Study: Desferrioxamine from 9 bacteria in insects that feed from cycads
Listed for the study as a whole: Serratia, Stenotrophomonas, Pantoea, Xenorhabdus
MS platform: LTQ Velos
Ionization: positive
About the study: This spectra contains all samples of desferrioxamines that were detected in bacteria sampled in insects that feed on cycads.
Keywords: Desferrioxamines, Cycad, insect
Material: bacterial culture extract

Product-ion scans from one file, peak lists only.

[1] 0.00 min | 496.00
# above 15% of base peak
478.0970,379.0933,351.1353
# below 15%
450.1377,383.1198,328.1578

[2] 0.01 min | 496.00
# above 15% of base peak
478.0959,379.0923,351.1335
# below 15%
450.1378,383.1204,328.1561,286.0831

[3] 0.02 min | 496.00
# above 15% of base peak
478.0965,379.0918,351.1299
# below 15%
450.1385,383.1252,328.1576,286.0659

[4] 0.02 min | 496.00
# above 15% of base peak
478.0955,379.0912,351.1302
# below 15%
450.1380,383.1223,328.1573,286.0659

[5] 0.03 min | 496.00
# above 15% of base peak
478.0946,379.0901,351.1292
# below 15%
450.1356,383.1228,328.1625,286.0792

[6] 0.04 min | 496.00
# above 15% of base peak
478.0949,379.0901,351.1291
# below 15%
452.0625,450.1319,383.1278,328.1624,286.0818

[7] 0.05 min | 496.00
# above 15% of base peak
478.0949,379.0906,351.1292
# below 15%
452.0739,450.1297,383.1322,328.1593,286.0889

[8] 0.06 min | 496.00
# above 15% of base peak
478.0942,379.0905,351.1298
# below 15%
452.0644,450.1301,383.1323,328.1594,286.0886

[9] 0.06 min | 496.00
# above 15% of base peak
478.0937,379.0905,351.1301
# below 15%
452.0709,450.1288,383.1318,328.1578,286.0704

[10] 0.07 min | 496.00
# above 15% of base peak
478.0933,379.0894,351.1295
# below 15%
452.0679,450.1264,383.1338,328.1649,286.0749

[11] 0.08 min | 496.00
# above 15% of base peak
478.0936,379.0892,351.1290
# below 15%
452.0706,450.1281,383.1337,328.1620,286.0767

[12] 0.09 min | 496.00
# above 15% of base peak
478.0926,379.1012,351.1303
# below 15%
452.0732,450.1283,383.1301,328.1554,286.0876

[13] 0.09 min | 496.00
# above 15% of base peak
478.1002,379.0944,351.1177
# below 15%
452.0701,450.1353,383.1450,328.1572,286.0987

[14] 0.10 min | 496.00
# above 15% of base peak
478.1010,379.0938,351.1176
# below 15%
452.0694,450.1350,383.1432,328.1562,286.1066

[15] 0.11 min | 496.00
# above 15% of base peak
478.1015,379.0935,351.1329
# below 15%
452.0730,450.1310,383.1419,328.1532,286.1065

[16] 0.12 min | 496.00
# above 15% of base peak
478.1031,379.0953,351.1358
# below 15%
452.0678,450.1341,383.1439,328.1577,286.1052

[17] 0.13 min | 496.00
# above 15% of base peak
478.1010,379.0962,351.1323
# below 15%
452.0662,450.1321,383.1454,328.1556,286.1037

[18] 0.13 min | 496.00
# above 15% of base peak
478.1022,379.1075,351.1317
# below 15%
452.0630,450.1341,383.1441,328.1531,286.1086

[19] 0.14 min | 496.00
# above 15% of base peak
478.1019,379.1075,351.1304
# below 15%
452.0668,450.1365,383.1458,328.1557,286.1088

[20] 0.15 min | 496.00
# above 15% of base peak
478.1022,379.1069,351.1322
# below 15%
452.0615,450.1351,383.1133,328.1569,286.1080

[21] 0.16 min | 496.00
# above 15% of base peak
478.1023,379.1065,351.1322
# below 15%
452.0631,450.1329,383.1113,328.1551,286.1071

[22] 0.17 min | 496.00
# above 15% of base peak
478.1009,379.1067,351.1305
# below 15%
452.0606,450.1304,383.1416,339.9510,328.1542,286.1035

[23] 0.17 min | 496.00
# above 15% of base peak
478.1001,379.1064,351.1305
# below 15%
452.0657,450.1281,383.1390,339.9459,328.1548,286.1038

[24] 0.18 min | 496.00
# above 15% of base peak
478.0979,379.1058,351.1291
# below 15%
452.0611,450.1240,383.1340,381.1070,339.9426,328.1547,286.1047

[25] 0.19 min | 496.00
# above 15% of base peak
478.0978,379.1065,351.1272
# below 15%
452.0581,450.1229,383.1234,381.1296,339.9416,328.1546,286.1077

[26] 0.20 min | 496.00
# above 15% of base peak
478.1004,379.1086,351.1111
# below 15%
452.0517,450.1217,383.1040,328.1553,286.1092

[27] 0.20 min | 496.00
# above 15% of base peak
478.0953,379.1091,351.1320
# below 15%
452.0494,450.1253,383.1201,328.1512,286.1024

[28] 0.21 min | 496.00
# above 15% of base peak
478.0954,379.1096,351.1322
# below 15%
452.0489,450.1268,383.1198,339.9465,328.1512,286.1039

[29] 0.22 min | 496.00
# above 15% of base peak
478.0966,379.1093,351.1124
# below 15%
452.0481,450.1317,383.1183,328.1513,286.1029

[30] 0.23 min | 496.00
# above 15% of base peak
478.0959,379.1089,351.1127
# below 15%
452.0441,450.1294,383.1143,328.1545,286.1050
